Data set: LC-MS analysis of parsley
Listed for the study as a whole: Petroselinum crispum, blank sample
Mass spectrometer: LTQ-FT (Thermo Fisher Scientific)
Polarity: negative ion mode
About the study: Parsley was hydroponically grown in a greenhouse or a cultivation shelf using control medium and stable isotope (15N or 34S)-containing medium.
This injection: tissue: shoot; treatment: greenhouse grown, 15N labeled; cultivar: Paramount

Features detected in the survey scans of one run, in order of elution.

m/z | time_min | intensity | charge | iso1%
947.4490 | 49.56 | 2.2e4 | 1 | 68
843.2928 | 49.56 | 2.0e4 | 1 | 47
593.1517 | 49.59 | 8.2e4 | 1 | 32
637.1684 | 49.59 | 8.1e4 | - | -
575.1412 | 49.59 | 4.9e4 | 1 | 22
565.3236 | 49.59 | 4.3e4 | - | -
1329.8021 | 49.59 | 2.5e4 | 1 | 46
1199.4775 | 49.59 | 2.0e4 | 1 | 54
723.3836 | 49.63 | 7.3e4 | 1 | 32
519.3179 | 49.63 | 3.5e4 | 1 | 28
989.2212 | 49.63 | 3.3e4 | 2 | 93
575.1990 | 49.63 | 3.2e4 | 1 | 48
531.2088 | 49.63 | 2.2e4 | - | -
533.2244 | 49.66 | 2.4e4 | - | -
821.2141 | 49.66 | 2.1e4 | - | -
577.2146 | 49.69 | 5.1e4 | 1 | 25
1372.2989 | 49.69 | 3.7e4 | 2 | 143
931.2520 | 49.69 | 2.9e4 | 1 | 52
1388.3030 | 49.69 | 2.1e4 | - | -
1299.2920 | 49.72 | 6.0e4 | 1 | 64
637.1776 | 49.72 | 5.2e4 | - | -
1032.2219 | 49.72 | 4.4e4 | 2 | 111
765.3553 | 49.72 | 3.9e4 | 1 | 31
1415.8050 | 49.72 | 2.9e4 | 1 | 60
1357.2948 | 49.72 | 2.2e4 | 2 | 172
1400.2973 | 49.75 | 4.6e4 | 2 | 132
1017.2167 | 49.75 | 4.4e4 | 2 | 87
591.1723 | 49.75 | 2.3e4 | 1 | 30
552.5354 | 49.75 | 1.6e4 | - | -
1075.2222 | 49.78 | 7.8e4 | 2 | 105
679.2557 | 49.78 | 5.9e4 | 1 | 33
613.9362 | 49.78 | 2.5e4 | - | -
480.4698 | 49.78 | 2.1e4 | - | -
1031.3783 | 49.78 | 1.9e4 | 1 | 55
409.2084 | 49.78 | 1.8e4 | - | -
1443.2960 | 49.82 | 5.6e4 | 2 | 122
650.0584 | 49.82 | 3.5e4 | - | -
480.4791 | 49.82 | 2.7e4 | - | -
690.6838 | 49.82 | 2.6e4 | - | -
552.5518 | 49.82 | 2.3e4 | - | -
661.2720 | 49.82 | 2.2e4 | 1 | 33
533.1307 | 49.82 | 1.7e4 | - | -
1385.7941 | 49.86 | 3.8e4 | 1 | 59
1474.2984 | 49.86 | 3.5e4 | - | -
526.2394 | 49.86 | 3.5e4 | - | -
1247.2971 | 49.86 | 2.8e4 | 1 | 57
147.0318 | 49.86 | 2.5e4 | - | -
736.7286 | 49.86 | 2.4e4 | - | -
833.1197 | 49.86 | 1.9e4 | 1 | 42
442.0413 | 49.86 | 1.7e4 | - | -
757.1227 | 49.86 | 1.6e4 | - | -
1215.3621 | 49.86 | 1.6e4 | - | -
735.1205 | 49.91 | 6.0e4 | 1 | 61
1301.3655 | 49.91 | 3.4e4 | 1 | 77
690.6997 | 49.91 | 2.3e4 | - | -
526.2634 | 49.91 | 2.2e4 | - | -
1193.3587 | 49.95 | 4.3e4 | 1 | 62
526.2483 | 49.95 | 2.3e4 | - | -
839.3924 | 49.95 | 1.9e4 | - | -
480.4912 | 49.95 | 1.9e4 | - | -
1189.2546 | 49.95 | 1.8e4 | - | -
421.2084 | 49.98 | 6.1e4 | 1 | 18
729.0977 | 49.98 | 5.7e4 | 1 | 27
581.6080 | 49.98 | 3.6e4 | - | -
1097.4092 | 49.98 | 3.0e4 | 1 | 63
690.6558 | 49.98 | 2.4e4 | - | -
480.4624 | 49.98 | 2.4e4 | - | -
545.1308 | 49.98 | 2.2e4 | 1 | 30
1071.3576 | 49.98 | 2.2e4 | 1 | 45
699.1680 | 49.98 | 2.1e4 | 2 | 103
1157.3587 | 49.98 | 1.7e4 | 1 | 66
1067.2431 | 49.98 | 1.6e4 | 2 | 150
993.2891 | 50.01 | 7.5e4 | 1 | 43
413.2185 | 50.01 | 6.8e4 | 1 | 26
1107.3574 | 50.01 | 3.9e4 | 1 | 55
453.1044 | 50.01 | 2.7e4 | - | -
1399.3435 | 50.01 | 2.5e4 | - | -
409.1145 | 50.01 | 1.6e4 | - | -
709.1987 | 50.04 | 6.9e4 | 1 | 37
607.2041 | 50.04 | 3.8e4 | 1 | 37
905.4391 | 50.04 | 2.8e4 | 1 | 38
1313.3435 | 50.04 | 2.6e4 | 1 | 43
650.0466 | 50.04 | 2.5e4 | - | -
613.9336 | 50.04 | 2.1e4 | - | -
736.7163 | 50.04 | 1.9e4 | - | -
933.2676 | 50.04 | 1.9e4 | 1 | 57
777.2245 | 50.07 | 3.8e4 | 1 | 39
563.1412 | 50.07 | 3.4e4 | 1 | 30
767.4101 | 50.11 | 6.4e4 | 1 | 35
492.2173 | 50.11 | 2.5e4 | 1 | 45
1128.3862 | 50.11 | 1.8e4 | 1 | 32
689.1725 | 50.15 | 4.1e4 | 1 | 32
593.2822 | 50.18 | 3.9e4 | 1 | 27
607.3342 | 50.18 | 3.1e4 | 1 | 28
1005.4766 | 50.18 | 3.0e4 | 1 | 53
591.1723 | 50.18 | 2.5e4 | - | -
650.0258 | 50.18 | 2.4e4 | - | -
639.2303 | 50.18 | 1.8e4 | - | -
547.2764 | 50.18 | 1.6e4 | - | -
915.4449 | 50.22 | 7.8e4 | 1 | 44
